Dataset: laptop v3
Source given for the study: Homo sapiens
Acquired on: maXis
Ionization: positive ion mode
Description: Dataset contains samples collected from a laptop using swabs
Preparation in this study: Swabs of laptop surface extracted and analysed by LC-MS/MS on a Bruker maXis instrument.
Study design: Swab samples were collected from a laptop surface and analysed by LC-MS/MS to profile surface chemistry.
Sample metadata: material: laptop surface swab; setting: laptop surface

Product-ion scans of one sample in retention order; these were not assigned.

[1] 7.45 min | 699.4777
m/z (Th)     Abund (%)
=========================
699.478      100
697.468      11
401.229      10
227.129      8
696.475      5
402.235      4
445.247      4
171.098      3
540.468      3
683.463      3
633.419      3
457.318      3
279.136      2
203.185      2

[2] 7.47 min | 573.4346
m/z (Th)     Abund (%)
=========================
573.432      100
571.409      5
233.104      2
350.287      2
99.044       2
105.076      1
570.377      1
249.123      1
287.210      1
321.093      1
486.976      1
143.087      1
219.103      1
433.805      1

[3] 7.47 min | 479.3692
m/z (Th)     Abund (%)
=========================
223.129      100
224.128      17
159.119      14
439.320      13
476.331      13
123.112      13
364.208      12
172.075      12
477.385      11
161.135      11
263.106      11
365.260      11
225.125      10
329.066      10

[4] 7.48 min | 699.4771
m/z (Th)     Abund (%)
=========================
699.475      100
697.494      8
697.459      7
401.228      6
227.125      5
696.436      4
625.459      4
359.246      3
189.109      3
402.228      3
267.153      3
445.245      3
695.465      3
403.232      3

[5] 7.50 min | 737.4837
m/z (Th)     Abund (%)
=========================
735.471      100
253.104      33
733.553      19
699.984      17
267.130      16
270.143      16
475.325      15
734.520      15
482.236      14
664.965      14
174.134      13
109.099      13
106.069      13
381.218      13

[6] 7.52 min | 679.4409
m/z (Th)     Abund (%)
=========================
679.439      100
505.348      13
677.433      10
423.195      9
491.332      9
227.126      5
211.094      4
213.110      4
492.339      3
424.202      3
97.100       3
197.078      3
209.080      3
506.356      3

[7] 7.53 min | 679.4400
m/z (Th)     Abund (%)
=========================
679.439      100
423.200      21
491.336      12
505.352      10
211.097      8
197.079      8
677.442      8
483.372      6
506.354      6
213.115      5
424.205      4
125.093      4
157.087      3
235.099      3

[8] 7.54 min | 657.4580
m/z (Th)     Abund (%)
=========================
657.456      100
227.127      70
125.096      62
213.113      60
655.449      54
639.448      54
483.368      52
401.218      41
469.353      41
139.073      40
640.454      40
383.206      39
654.491      35
228.128      34

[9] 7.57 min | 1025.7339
m/z (Th)     Abund (%)
=========================
1025.730     100
561.385      7
505.342      5
507.368      4
506.343      4
493.339      4
621.385      4
545.381      4
955.584      4
1023.666     4
158.964      3
562.374      3
389.253      3
821.502      3

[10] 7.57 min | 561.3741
m/z (Th)     Abund (%)
=========================
561.375      100
249.108      21
305.134      20
559.386      10
493.351      7
317.177      6
250.117      6
227.146      5
524.885      5
161.064      4
176.969      4
559.868      4
119.008      4
121.099      4

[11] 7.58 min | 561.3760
m/z (Th)     Abund (%)
=========================
561.377      100
249.115      20
559.400      8
305.137      8
251.121      7
319.219      5
306.148      5
313.269      5
233.112      5
318.184      4
524.864      4
151.081      4
159.121      4
167.134      4

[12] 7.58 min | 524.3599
m/z (Th)     Abund (%)
=========================
524.360      100
521.378      7
521.326      3
387.267      2
135.111      2
485.364      2
507.531      2
522.394      2
293.784      2
522.354      2
121.058      1
239.123      1
484.372      1
522.289      1
